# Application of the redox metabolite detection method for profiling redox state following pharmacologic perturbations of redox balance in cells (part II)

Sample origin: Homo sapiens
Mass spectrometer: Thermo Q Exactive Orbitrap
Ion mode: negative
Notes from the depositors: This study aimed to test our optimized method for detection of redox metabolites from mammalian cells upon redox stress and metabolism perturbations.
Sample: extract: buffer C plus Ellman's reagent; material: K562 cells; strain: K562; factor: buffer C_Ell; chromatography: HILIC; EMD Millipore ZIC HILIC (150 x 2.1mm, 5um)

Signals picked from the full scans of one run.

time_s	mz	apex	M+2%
1023	91.022	7.0e5	-
1023	115.077	2.7e5	-
1023	328.926	6.1e4	-
1030	121.030	4.6e5	-
1030	90.971	3.3e5	-
1032	96.970	4.2e5	-
1034	154.960	8.7e4	-
1036	91.022	6.9e5	-
1036	172.971	1.3e5	-
1036	254.919	1.2e5	-
1038	89.024	2.8e5	-
1038	75.009	1.6e5	-
1040	94.981	7.3e5	-
1040	121.030	4.8e5	-
1043	115.076	2.6e5	-
1043	250.948	1.4e5	-
1045	176.942	8.8e4	-
1047	94.993	4.5e5	-
1049	121.030	4.6e5	-
1060	78.959	9.0e4	-
1062	94.981	7.5e5	-
1062	128.035	6.6e5	-
1062	143.108	5.0e5	-
1062	121.030	4.8e5	-
1062	90.971	3.2e5	-
1062	89.024	3.0e5	-
1065	96.970	3.6e5	-
1073	395.969	1.1e5	-
1076	396.961	7.4e4	-
1077	394.966	6.9e5	-
1078	128.035	6.6e5	-
1080	194.952	1.1e5	-
1082	91.022	7.7e5	-
1082	94.981	7.1e5	-
1082	115.076	2.7e5	-
1091	94.981	7.3e5	-
1097	96.970	3.1e5	-
1097	234.945	6.5e4	-
1100	180.958	7.4e4	-
1102	100.986	3.9e5	-
1102	156.909	1.8e5	-
1104	94.993	4.8e5	-
1106	94.981	7.6e5	-
1106	128.035	6.5e5	-
1106	121.030	4.0e5	-
1106	99.009	1.3e5	-
1106	335.017	8.5e4	-
1108	246.930	7.2e4	-
1108	78.959	5.9e4	-
1111	262.908	1.4e5	-
1111	328.880	1.3e5	-
1111	306.922	1.3e5	-
1111	264.908	1.1e5	-
1111	434.844	8.4e4	-
1111	394.852	7.9e4	-
1111	304.901	7.3e4	-
1112	370.873	8.1e4	-
1113	122.968	7.6e5	-
1113	364.874	1.2e5	-
1113	436.845	9.4e4	-
1113	291.895	8.2e4	-
1114	344.878	7.9e4	-
1114	478.858	7.8e4	-
1114	397.860	6.2e4	-
1115	120.972	2.3e5	-
1115	376.866	7.9e4	-
1115	396.862	7.4e4	-
1115	386.881	7.3e4	-
1115	449.844	6.6e4	-
1115	438.866	5.9e4	-
1117	143.108	5.3e5	-
1117	311.892	9.0e4	-
1117	505.835	8.1e4	-
1117	417.856	6.5e4	-
1117	641.778	6.5e4	-
1119	93.035	1.1e5	-
1121	91.022	8.7e5	-
1121	73.030	3.0e5	-
1121	75.009	1.8e5	-
1121	138.020	1.5e5	-
1121	115.040	1.2e5	-
1124	200.957	1.4e5	-
1126	94.981	9.1e5	-
1126	82.975	2.4e5	-
1126	101.024	1.9e5	-
1126	478.858	1.0e5	-
1126	648.119	1.0e5	-
1128	122.962	3.4e5	-
1128	256.927	3.2e5	-
1128	372.894	1.6e5	-
1128	454.352	1.4e5	-
1128	590.816	1.2e5	-
1128	352.863	1.1e5	-
1130	228.943	4.8e5	-
1130	237.932	3.3e5	-
1130	101.989	2.9e5	-
1130	686.781	2.7e5	-
1132	441.864	1.1e6	-
1132	188.929	6.6e5	-
1132	950.692	5.2e5	-
